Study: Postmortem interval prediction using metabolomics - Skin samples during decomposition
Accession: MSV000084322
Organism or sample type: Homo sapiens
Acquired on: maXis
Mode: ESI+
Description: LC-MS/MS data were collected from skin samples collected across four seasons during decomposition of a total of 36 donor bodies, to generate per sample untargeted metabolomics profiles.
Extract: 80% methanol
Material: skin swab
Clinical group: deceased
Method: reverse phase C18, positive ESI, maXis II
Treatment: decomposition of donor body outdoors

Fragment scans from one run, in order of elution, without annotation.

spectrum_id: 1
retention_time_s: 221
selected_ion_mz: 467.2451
MZ: [142.1170, 177.1000, 177.1168, 240.0917, 254.1358, 259.0783, 267.1156, 268.1662, 305.0530, 362.1370, 439.8797, 465.1999, 465.2375, 465.3064]
RelativeIntensity: [0.359, 0.364, 0.376, 0.290, 0.294, 0.286, 0.385, 0.290, 0.346, 0.312, 0.299, 1.000, 0.852, 0.407]

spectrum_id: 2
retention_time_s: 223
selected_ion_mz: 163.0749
MZ: [100.9914, 105.0194, 105.0340, 147.0816, 163.0726]
RelativeIntensity: [0.072, 0.072, 0.309, 0.075, 1.000]

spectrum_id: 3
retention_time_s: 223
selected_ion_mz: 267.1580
MZ: [95.0855, 98.0979, 109.0930, 138.0331, 145.1061, 170.0795, 177.0960, 198.1607, 199.0282, 204.0981, 209.1544, 219.0783, 249.1621, 267.1554]
RelativeIntensity: [0.214, 0.113, 0.159, 0.119, 0.126, 0.177, 0.128, 0.104, 0.102, 0.143, 0.119, 0.101, 0.102, 1.000]

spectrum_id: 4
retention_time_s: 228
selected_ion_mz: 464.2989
MZ: [120.0643, 162.0852, 190.9997, 233.0439, 233.1779, 253.1268, 266.1227, 269.0674, 279.1404, 365.1624, 393.1511, 407.1808, 447.2653, 464.2984]
RelativeIntensity: [0.293, 0.273, 0.245, 0.253, 0.357, 0.454, 0.418, 0.301, 0.261, 0.269, 0.321, 0.321, 0.377, 1.000]

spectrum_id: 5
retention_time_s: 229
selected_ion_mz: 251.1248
MZ: [95.0620, 121.0518, 127.0401, 127.0723, 133.0757, 153.0796, 185.1226, 192.1411, 205.1221, 214.1119, 232.1658, 251.1245]
RelativeIntensity: [0.102, 0.102, 0.082, 0.103, 0.127, 0.077, 0.130, 0.078, 0.025, 0.102, 0.070, 1.000]

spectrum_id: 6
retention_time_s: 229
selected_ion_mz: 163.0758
MZ: [105.0323, 139.9762, 163.0728]
RelativeIntensity: [0.200, 0.075, 1.000]

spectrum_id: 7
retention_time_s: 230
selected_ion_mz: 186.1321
MZ: [121.0643, 127.0950, 143.1081, 163.1155, 164.0416, 181.1319, 186.1319]
RelativeIntensity: [0.207, 0.197, 0.145, 1.000, 0.145, 0.276, 0.733]

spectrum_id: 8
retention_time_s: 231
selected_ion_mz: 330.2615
MZ: [123.0783, 130.1105, 130.1227, 149.0585, 153.0506, 172.1267, 180.1355, 292.2306, 295.1798, 295.2260, 312.2134, 328.2271, 328.2595, 330.2599]
RelativeIntensity: [0.088, 0.102, 0.133, 0.631, 0.088, 0.126, 0.111, 0.100, 0.155, 0.099, 0.103, 0.118, 0.126, 1.000]

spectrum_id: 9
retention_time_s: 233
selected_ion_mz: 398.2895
MZ: [107.0772, 155.0981, 177.1239, 189.0748, 192.1041, 209.1272, 239.1341, 284.1828, 285.1655, 325.9576, 335.1933, 337.1142, 396.2114, 398.2925]
RelativeIntensity: [0.153, 0.130, 0.130, 0.112, 0.148, 0.117, 0.125, 0.304, 0.192, 0.130, 0.176, 0.130, 0.203, 1.000]

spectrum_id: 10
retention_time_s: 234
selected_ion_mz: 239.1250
MZ: [79.0555, 91.0574, 95.0835, 99.0481, 105.0286, 137.0582, 163.0727, 164.1073, 177.1333, 185.1307, 187.0331, 221.1506, 221.1982, 239.1225]
RelativeIntensity: [0.145, 0.091, 0.091, 0.129, 0.118, 0.105, 0.405, 0.102, 0.096, 0.123, 0.095, 0.218, 0.100, 1.000]

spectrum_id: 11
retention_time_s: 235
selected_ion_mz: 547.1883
MZ: [226.0702, 232.1192, 233.0704, 267.1585, 321.0963, 328.1046, 335.1794, 337.1054, 338.0678, 338.1077, 339.1047, 365.1381, 544.3396, 545.2877]
RelativeIntensity: [0.029, 0.027, 0.126, 0.025, 0.025, 0.025, 0.030, 1.000, 0.026, 0.200, 0.053, 0.036, 0.029, 0.041]

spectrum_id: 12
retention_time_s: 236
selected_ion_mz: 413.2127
MZ: [161.0967, 163.0723, 165.1292, 169.1237, 207.1451, 212.1366, 228.1969, 243.1546, 267.1367, 273.0275, 351.1418, 393.2358, 395.2133, 411.1761]
RelativeIntensity: [0.585, 0.540, 0.415, 0.398, 0.415, 0.580, 0.591, 0.517, 0.478, 0.421, 0.495, 0.727, 0.642, 1.000]

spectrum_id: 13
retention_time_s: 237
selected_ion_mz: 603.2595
MZ: [131.0824, 211.0565, 229.1220, 261.1109, 283.1827, 293.1338, 337.1010, 345.1699, 365.1342, 366.0544, 366.1377, 377.2200, 447.2532, 600.2252]
RelativeIntensity: [0.039, 0.039, 0.058, 0.242, 0.037, 0.039, 0.037, 0.064, 1.000, 0.074, 0.275, 0.038, 0.038, 0.038]

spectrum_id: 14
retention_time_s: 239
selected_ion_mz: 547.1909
MZ: [89.0585, 128.0681, 139.0757, 153.0943, 233.0793, 234.0834, 289.1862, 309.1857, 335.1527, 335.1826, 337.1037, 337.2337, 338.1008, 545.2930]
RelativeIntensity: [0.028, 0.027, 0.031, 0.024, 0.149, 0.023, 0.023, 0.047, 0.024, 0.045, 1.000, 0.023, 0.211, 0.030]

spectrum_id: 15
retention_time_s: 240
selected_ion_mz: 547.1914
MZ: [175.1313, 207.1470, 221.1439, 233.0779, 251.0979, 261.1052, 302.1616, 307.1565, 309.1979, 337.0034, 337.1044, 338.0975, 394.1552, 545.2863]
RelativeIntensity: [0.053, 0.043, 0.046, 0.141, 0.042, 0.100, 0.053, 0.045, 0.116, 0.062, 1.000, 0.128, 0.043, 0.147]

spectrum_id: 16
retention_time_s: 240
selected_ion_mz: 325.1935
MZ: [173.1339, 183.0326, 185.0791, 191.0762, 226.1468, 289.1879, 291.1885, 307.1870, 307.2116, 308.2204, 309.2007, 323.0841, 323.1760, 325.1948]
RelativeIntensity: [0.290, 0.295, 0.401, 0.433, 0.332, 0.511, 0.286, 0.433, 0.332, 0.502, 0.488, 0.534, 0.640, 1.000]

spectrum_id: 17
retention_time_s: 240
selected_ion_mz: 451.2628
MZ: [163.0623, 163.0807, 239.1292, 251.1185, 261.1118, 335.1712, 335.1892, 353.1895, 415.2163, 431.2674, 433.3093, 449.2234, 449.2421, 451.2618]
RelativeIntensity: [0.171, 0.198, 0.187, 0.198, 0.210, 0.265, 0.309, 0.180, 0.212, 0.258, 0.171, 0.500, 0.489, 1.000]

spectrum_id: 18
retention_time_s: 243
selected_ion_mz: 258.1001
MZ: [89.0556, 105.0323, 121.0990, 163.0461, 163.0761, 163.1098, 164.0735, 165.0709, 185.1125, 191.1481, 197.0054, 239.1310, 239.1637, 240.1236]
RelativeIntensity: [0.054, 0.300, 0.076, 0.057, 1.000, 0.066, 0.179, 0.121, 0.064, 0.071, 0.102, 0.060, 0.090, 0.274]

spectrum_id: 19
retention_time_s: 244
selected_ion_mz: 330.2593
MZ: [105.0079, 105.0367, 113.0965, 125.0607, 149.0605, 153.0962, 170.1806, 172.1483, 172.1720, 173.1711, 181.1161, 209.0573, 295.2205, 330.2563]
RelativeIntensity: [0.185, 0.149, 0.149, 0.149, 0.715, 0.155, 0.237, 0.197, 0.691, 0.414, 0.213, 0.205, 0.337, 1.000]

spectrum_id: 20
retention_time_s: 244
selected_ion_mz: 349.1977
MZ: [101.0581, 142.1155, 158.1573, 163.0730, 190.1163, 198.1335, 203.0520, 209.0393, 210.1100, 213.1165, 214.1316, 215.1478, 347.1815, 349.1999]
RelativeIntensity: [0.072, 0.073, 0.080, 0.079, 0.073, 0.079, 0.076, 0.087, 0.086, 0.082, 0.070, 0.130, 0.087, 1.000]

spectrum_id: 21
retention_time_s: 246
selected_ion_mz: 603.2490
MZ: [89.0627, 249.0828, 260.1187, 261.1078, 262.1130, 363.1775, 365.1356, 365.1935, 366.1412, 366.1874, 367.1351, 367.2047, 369.2240, 385.1741]
RelativeIntensity: [0.026, 0.021, 0.022, 0.399, 0.060, 0.052, 1.000, 0.043, 0.246, 0.039, 0.037, 0.055, 0.027, 0.021]

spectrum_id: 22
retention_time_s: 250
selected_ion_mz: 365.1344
MZ: [95.0862, 107.0481, 125.0915, 161.0435, 221.1175, 243.0891, 243.1155, 271.1516, 347.1584, 348.1899, 349.0169, 363.1697, 363.2219, 365.1365]
RelativeIntensity: [0.041, 0.025, 0.022, 0.026, 0.018, 0.021, 0.021, 0.021, 0.039, 0.028, 0.019, 0.049, 0.033, 1.000]

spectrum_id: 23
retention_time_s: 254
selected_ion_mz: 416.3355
MZ: [130.1196, 150.0640, 175.1079, 207.1133, 230.2147, 235.1139, 235.1306, 272.2054, 295.1444, 314.2510, 352.3238, 398.3192, 399.3358, 416.3312]
RelativeIntensity: [0.253, 0.099, 0.160, 0.100, 0.312, 0.159, 0.121, 0.130, 0.110, 0.100, 0.127, 0.323, 0.193, 1.000]

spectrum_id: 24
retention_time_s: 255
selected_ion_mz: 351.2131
MZ: [95.0450, 123.0851, 132.0682, 151.0674, 206.1253, 235.1238, 261.1166, 277.1879, 307.1195, 308.1355, 315.1864, 333.2015, 349.1612, 351.2114]
RelativeIntensity: [0.036, 0.044, 0.031, 0.034, 0.036, 0.042, 0.042, 0.036, 0.041, 0.038, 0.044, 0.035, 0.100, 1.000]

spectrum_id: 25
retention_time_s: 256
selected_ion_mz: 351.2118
MZ: [93.0382, 123.1182, 147.1090, 167.0648, 179.0976, 208.1122, 238.1815, 255.1060, 285.1028, 331.1944, 335.1681, 349.1375, 349.1785, 351.2098]
RelativeIntensity: [0.069, 0.076, 0.075, 0.069, 0.070, 0.060, 0.055, 0.074, 0.063, 0.058, 0.064, 0.142, 0.176, 1.000]

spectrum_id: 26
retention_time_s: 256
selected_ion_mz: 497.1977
MZ: [117.0737, 169.0652, 229.1095, 259.0933, 260.0924, 261.0567, 261.1089, 262.1145, 377.1651, 437.1930, 479.3150, 495.2087, 495.2806, 497.1958]
RelativeIntensity: [0.040, 0.039, 0.029, 1.000, 0.091, 0.057, 0.837, 0.106, 0.042, 0.034, 0.030, 0.031, 0.036, 0.296]

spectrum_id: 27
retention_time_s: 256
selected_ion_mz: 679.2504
MZ: [173.0884, 185.1387, 227.1292, 277.0835, 327.1842, 337.0208, 337.1020, 338.1060, 351.1881, 351.2263, 365.1326, 366.1420, 367.1301, 471.1823]
RelativeIntensity: [0.037, 0.044, 0.033, 0.041, 0.032, 0.040, 0.459, 0.109, 0.044, 0.068, 1.000, 0.189, 0.037, 0.041]

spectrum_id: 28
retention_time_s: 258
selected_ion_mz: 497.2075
MZ: [153.0964, 219.1439, 259.0922, 260.0789, 261.1107, 262.1130, 283.1809, 290.1712, 293.2238, 297.1108, 459.3051, 477.3273, 495.2273, 495.2704]
RelativeIntensity: [0.065, 0.071, 0.414, 0.090, 1.000, 0.122, 0.064, 0.067, 0.070, 0.072, 0.072, 0.069, 0.120, 0.076]

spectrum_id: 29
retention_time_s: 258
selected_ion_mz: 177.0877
MZ: [83.0860, 177.0893]
RelativeIntensity: [0.143, 1.000]

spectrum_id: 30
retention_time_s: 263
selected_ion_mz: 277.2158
MZ: [81.0754, 97.0953, 105.0756, 125.1016, 133.0877, 135.1102, 153.1357, 175.1518, 217.1068, 241.1371, 242.1750, 254.7485, 261.1349, 275.1608]
RelativeIntensity: [0.838, 0.865, 0.676, 0.770, 0.811, 0.986, 0.689, 0.919, 0.811, 1.000, 0.892, 0.730, 0.757, 0.689]
